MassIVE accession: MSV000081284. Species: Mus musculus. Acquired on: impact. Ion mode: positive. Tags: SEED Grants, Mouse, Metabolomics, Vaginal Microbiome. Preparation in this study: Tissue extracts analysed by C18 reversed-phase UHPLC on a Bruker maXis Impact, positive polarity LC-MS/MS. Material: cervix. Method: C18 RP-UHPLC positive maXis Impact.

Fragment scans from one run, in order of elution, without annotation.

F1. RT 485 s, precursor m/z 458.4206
[339.327, 100]; [340.330, 32]; [458.422, 16]

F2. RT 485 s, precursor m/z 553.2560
[171.065, 4]; [184.070, 5]; [311.298, 8]
[337.204, 6]; [502.332, 4]; [550.630, 4]
[553.257, 100]

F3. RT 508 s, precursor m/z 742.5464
[146.984, 6]; [164.009, 6]; [184.074, 100]
[337.280, 4]; [599.505, 7]; [601.519, 70]
[602.523, 29]; [603.532, 13]; [681.485, 8]
[703.469, 11]; [704.475, 5]; [740.559, 7]

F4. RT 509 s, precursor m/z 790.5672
[146.982, 6]; [184.074, 100]; [185.078, 8]
[603.536, 4]; [605.552, 5]; [606.555, 4]
[731.499, 11]; [732.503, 5]; [790.573, 12]

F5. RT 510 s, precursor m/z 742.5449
[146.981, 9]; [164.009, 7]; [184.074, 100]
[381.299, 8]; [599.502, 4]; [601.521, 64]
[602.524, 27]; [603.536, 12]; [681.482, 10]
[703.470, 10]; [740.555, 8]

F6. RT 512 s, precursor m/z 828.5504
[86.096, 11]; [146.983, 79]; [164.992, 7]
[184.074, 90]; [185.076, 5]; [623.507, 15]
[624.507, 8]; [627.533, 8]; [645.487, 92]
[646.489, 49]; [647.489, 11]; [649.515, 24]
[650.519, 9]; [768.495, 5]; [769.478, 73]
[770.479, 35]; [771.490, 12]; [773.508, 28]
[774.514, 7]; [825.058, 8]; [825.558, 5]
[828.551, 100]

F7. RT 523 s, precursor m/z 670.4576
[283.264, 43]; [284.268, 10]; [311.259, 3]
[311.296, 37]; [312.298, 4]; [668.621, 15]
[670.460, 100]

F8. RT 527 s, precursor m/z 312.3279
[88.077, 13]; [312.328, 100]

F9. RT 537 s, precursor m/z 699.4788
[81.070, 1]; [93.071, 1]; [117.093, 1]
[184.074, 29]; [186.127, 1]; [279.271, 4]
[311.255, 3]; [311.299, 2]; [313.276, 4]
[337.276, 8]; [338.276, 2]; [339.290, 8]
[364.262, 3]; [389.247, 2]; [559.515, 1]
[563.378, 1]; [633.152, 3]; [634.149, 3]
[696.582, 1]; [697.445, 1]; [699.479, 100]

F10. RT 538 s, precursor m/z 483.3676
[367.359, 19]; [368.362, 5]; [483.368, 100]

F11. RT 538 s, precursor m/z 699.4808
[93.073, 1]; [149.132, 2]; [184.074, 34]
[226.952, 2]; [279.270, 2]; [311.269, 2]
[313.275, 5]; [337.275, 13]; [338.277, 2]
[339.290, 11]; [364.263, 3]; [559.514, 3]
[561.525, 2]; [699.481, 100]

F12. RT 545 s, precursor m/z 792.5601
[86.097, 5]; [146.982, 24]; [184.074, 100]
[185.076, 5]; [341.304, 5]; [354.279, 4]
[587.536, 4]; [604.541, 8]; [605.554, 13]
[606.556, 4]; [651.537, 67]; [652.539, 28]
[653.544, 7]; [655.572, 7]; [731.499, 12]
[732.505, 5]; [733.515, 14]; [734.525, 7]
[790.572, 12]

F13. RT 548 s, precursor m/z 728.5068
[146.983, 22]; [184.074, 94]; [337.273, 22]
[339.291, 20]; [340.292, 4]; [361.276, 4]
[362.279, 4]; [523.472, 10]; [542.495, 5]
[545.454, 10]; [585.526, 8]; [666.482, 5]
[668.504, 5]; [669.449, 12]; [669.499, 4]
[670.450, 7]; [728.502, 100]

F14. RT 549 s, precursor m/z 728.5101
[146.983, 17]; [184.074, 100]; [337.278, 19]
[339.290, 18]; [340.297, 5]; [362.279, 6]
[523.476, 6]; [545.454, 10]; [546.456, 4]
[585.526, 10]; [669.450, 10]; [670.451, 5]
[728.503, 91]

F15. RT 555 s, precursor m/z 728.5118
[146.983, 9]; [184.074, 100]; [337.275, 9]
[339.291, 9]; [669.449, 5]; [728.507, 17]

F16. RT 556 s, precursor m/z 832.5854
[86.097, 16]; [146.982, 100]; [164.994, 9]
[184.074, 58]; [208.000, 7]; [339.289, 4]
[341.305, 4]; [489.234, 5]; [625.520, 14]
[626.526, 8]; [627.534, 15]; [628.538, 5]
[647.501, 79]; [648.509, 35]; [649.518, 63]
[650.521, 28]; [651.523, 8]; [771.496, 65]
[772.499, 30]; [773.437, 4]; [773.510, 53]
[774.515, 23]; [775.521, 8]; [830.569, 92]
[832.583, 73]

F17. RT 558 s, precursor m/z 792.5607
[86.097, 4]; [95.087, 5]; [146.983, 25]
[164.009, 7]; [184.075, 100]; [185.079, 4]
[604.540, 8]; [605.548, 9]; [621.486, 7]
[649.519, 5]; [651.536, 55]; [652.538, 26]
[653.547, 15]; [655.566, 6]; [731.501, 5]
[733.516, 17]; [734.521, 6]; [745.487, 5]
[782.572, 8]; [783.575, 5]; [790.571, 11]

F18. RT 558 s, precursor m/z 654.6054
[255.233, 15]; [269.247, 58]; [270.252, 16]
[283.266, 100]; [284.267, 16]; [295.271, 6]
[297.241, 8]; [297.280, 89]; [298.281, 22]
[311.295, 54]; [312.301, 16]; [325.276, 8]
[651.428, 5]; [652.081, 6]; [652.602, 6]
[654.600, 66]

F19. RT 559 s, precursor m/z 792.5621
[86.097, 6]; [146.983, 30]; [164.008, 4]
[184.074, 100]; [185.077, 6]; [339.290, 4]
[341.305, 5]; [354.280, 5]; [599.508, 6]
[604.539, 7]; [605.555, 10]; [606.553, 6]
[621.487, 5]; [649.522, 4]; [651.537, 51]
[652.541, 32]; [653.552, 16]; [654.557, 6]
[655.569, 7]; [731.506, 7]; [733.516, 16]
[734.517, 9]; [745.481, 6]; [782.570, 10]
[783.563, 5]; [790.568, 10]

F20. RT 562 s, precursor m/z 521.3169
[184.889, 8]; [519.301, 5]; [521.319, 100]

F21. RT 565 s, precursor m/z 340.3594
[88.079, 15]; [340.359, 100]

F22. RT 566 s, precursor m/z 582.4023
[283.264, 4]; [582.406, 100]

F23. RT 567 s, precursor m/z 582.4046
[158.965, 3]; [582.404, 100]

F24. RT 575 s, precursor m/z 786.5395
[146.983, 25]; [164.009, 5]; [184.075, 100]
[185.077, 7]; [578.523, 8]; [599.498, 7]
[600.507, 10]; [649.518, 5]; [723.494, 4]
[724.495, 12]; [782.567, 6]; [783.573, 24]
[784.576, 10]; [786.545, 16]

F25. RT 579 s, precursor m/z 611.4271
[104.108, 7]; [184.074, 15]; [255.232, 26]
[256.238, 4]; [282.281, 6]; [283.263, 31]
[284.266, 11]; [310.316, 5]; [311.298, 10]
[472.309, 3]; [565.571, 5]; [608.455, 5]
[608.765, 4]; [609.087, 3]; [609.406, 5]
[609.478, 6]; [611.427, 100]

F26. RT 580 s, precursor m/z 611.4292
[104.107, 6]; [184.075, 14]; [227.199, 3]
[255.234, 11]; [256.240, 4]; [282.276, 5]
[283.265, 22]; [284.266, 5]; [299.308, 3]
[310.319, 5]; [311.302, 3]; [327.341, 3]
[608.466, 5]; [609.470, 3]; [611.428, 100]

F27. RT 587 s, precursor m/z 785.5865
[86.097, 5]; [146.983, 28]; [184.074, 100]
[185.078, 6]; [577.519, 7]; [599.501, 11]
[600.505, 4]; [723.494, 15]; [724.499, 7]
[782.568, 22]; [783.570, 11]

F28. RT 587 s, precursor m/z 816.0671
[146.984, 7]; [164.011, 3]; [184.038, 3]
[184.074, 64]; [185.080, 5]; [208.000, 4]
[226.954, 3]; [341.312, 3]; [463.225, 3]
[627.538, 5]; [628.534, 5]; [629.550, 4]
[673.513, 5]; [755.496, 6]; [757.511, 3]
[812.518, 18]; [813.458, 4]; [813.525, 20]
[814.544, 12]; [816.065, 100]

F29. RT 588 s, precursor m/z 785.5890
[146.983, 30]; [184.074, 100]; [185.077, 5]
[577.518, 9]; [599.503, 12]; [600.506, 5]
[723.495, 13]; [724.498, 6]; [782.568, 22]
[783.573, 12]

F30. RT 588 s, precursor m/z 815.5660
[146.983, 8]; [164.007, 3]; [184.075, 61]
[185.076, 11]; [186.081, 4]; [207.999, 4]
[605.542, 2]; [627.541, 5]; [628.535, 5]
[629.550, 5]; [675.526, 3]; [755.497, 7]
[806.558, 3]; [812.521, 26]; [813.529, 18]
[815.563, 100]

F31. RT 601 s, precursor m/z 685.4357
[184.075, 11]; [216.925, 5]; [218.924, 5]
[297.281, 6]; [311.296, 13]; [312.298, 4]
[663.457, 4]; [682.792, 20]; [683.121, 19]
[683.461, 11]; [683.641, 4]; [683.792, 6]
[685.436, 100]

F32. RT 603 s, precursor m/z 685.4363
[226.957, 3]; [283.260, 5]; [297.279, 4]
[311.296, 7]; [682.790, 9]; [683.127, 14]
[683.465, 6]; [683.796, 7]; [685.435, 100]

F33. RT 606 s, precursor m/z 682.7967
[90.977, 11]; [158.965, 12]; [184.073, 18]
[216.927, 17]; [226.953, 17]; [297.280, 21]
[311.298, 20]; [495.270, 27]; [496.276, 12]
[551.329, 27]; [552.364, 12]; [607.393, 26]
[608.388, 14]; [663.451, 22]; [664.460, 12]
[679.466, 17]; [680.468, 16]; [682.793, 100]

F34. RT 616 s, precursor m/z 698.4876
[90.977, 3]; [158.965, 12]; [226.954, 30]
[698.489, 100]

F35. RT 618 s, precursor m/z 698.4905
[90.976, 3]; [158.968, 9]; [216.919, 3]
[226.953, 26]; [311.294, 3]; [362.923, 3]
[698.490, 100]

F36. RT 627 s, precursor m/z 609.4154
[200.953, 7]; [283.261, 6]; [606.466, 6]
[607.467, 7]; [609.419, 100]

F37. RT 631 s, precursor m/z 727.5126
[226.952, 5]; [648.556, 10]; [649.550, 4]
[685.438, 11]; [727.510, 100]

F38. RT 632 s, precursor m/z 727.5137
[158.966, 5]; [216.923, 8]; [226.953, 15]
[265.966, 3]; [685.438, 11]; [725.515, 4]
[727.511, 100]

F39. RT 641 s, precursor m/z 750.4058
[226.951, 6]; [361.275, 5]; [709.382, 100]
[710.386, 52]; [711.383, 55]; [712.383, 19]

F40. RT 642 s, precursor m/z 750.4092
[709.382, 100]; [710.386, 43]; [711.380, 49]
[712.385, 18]

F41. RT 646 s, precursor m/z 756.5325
[184.073, 42]; [216.923, 12]; [226.953, 19]
[420.886, 6]; [711.385, 18]; [712.384, 100]
[713.392, 31]; [714.391, 6]; [756.533, 58]

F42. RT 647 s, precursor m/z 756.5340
[184.075, 35]; [185.078, 5]; [216.923, 6]
[226.953, 16]; [711.382, 19]; [712.387, 100]
[713.385, 27]; [714.386, 7]; [756.531, 54]

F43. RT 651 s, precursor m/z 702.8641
[90.978, 7]; [129.989, 5]; [158.966, 27]
[184.076, 5]; [226.953, 100]; [227.958, 5]
[265.963, 15]; [362.930, 15]; [430.917, 6]
[645.377, 7]; [700.461, 4]

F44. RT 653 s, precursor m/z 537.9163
[90.978, 8]; [129.989, 62]; [158.968, 25]
[197.978, 15]; [226.953, 14]; [252.269, 19]
[264.270, 100]; [265.272, 19]; [265.962, 25]
[282.282, 19]; [520.515, 6]; [536.339, 8]

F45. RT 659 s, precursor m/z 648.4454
[129.988, 4]; [158.967, 8]; [216.925, 3]
[226.953, 17]; [243.943, 4]; [347.177, 6]
[648.444, 100]

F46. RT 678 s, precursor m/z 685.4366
[685.437, 100]

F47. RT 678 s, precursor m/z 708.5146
[129.987, 8]; [197.975, 5]; [216.924, 5]
[226.952, 10]; [265.961, 9]; [439.207, 14]
[495.268, 64]; [496.269, 20]; [497.260, 5]
[551.330, 80]; [552.335, 46]; [553.336, 8]
[607.393, 98]; [608.397, 43]; [609.397, 10]
[663.456, 100]; [664.462, 40]; [665.463, 8]
[705.493, 11]

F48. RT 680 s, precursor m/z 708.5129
[90.978, 4]; [129.988, 5]; [158.964, 4]
[226.951, 11]; [265.961, 5]; [439.198, 8]
[440.204, 6]; [495.266, 59]; [496.271, 17]
[497.270, 5]; [551.329, 84]; [552.333, 30]
[553.332, 6]; [607.393, 100]; [608.395, 44]
[609.400, 10]; [663.458, 96]; [664.456, 35]
[665.452, 6]; [705.827, 4]; [706.158, 7]

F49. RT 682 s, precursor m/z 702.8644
[90.978, 10]; [158.965, 21]; [226.952, 100]
[227.957, 5]; [265.962, 6]; [294.940, 6]
[362.928, 13]; [430.915, 5]; [495.271, 7]
[551.328, 11]; [607.394, 9]; [663.448, 6]

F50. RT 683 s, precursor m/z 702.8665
[90.979, 8]; [158.965, 29]; [226.953, 100]
[227.956, 6]; [294.938, 5]; [339.295, 4]
[362.929, 16]; [430.913, 9]; [495.265, 7]
[551.324, 7]; [607.394, 6]

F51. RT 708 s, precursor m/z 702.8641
[90.977, 6]; [158.965, 25]; [226.952, 100]
[265.962, 6]; [294.939, 4]; [362.924, 15]
[430.914, 7]
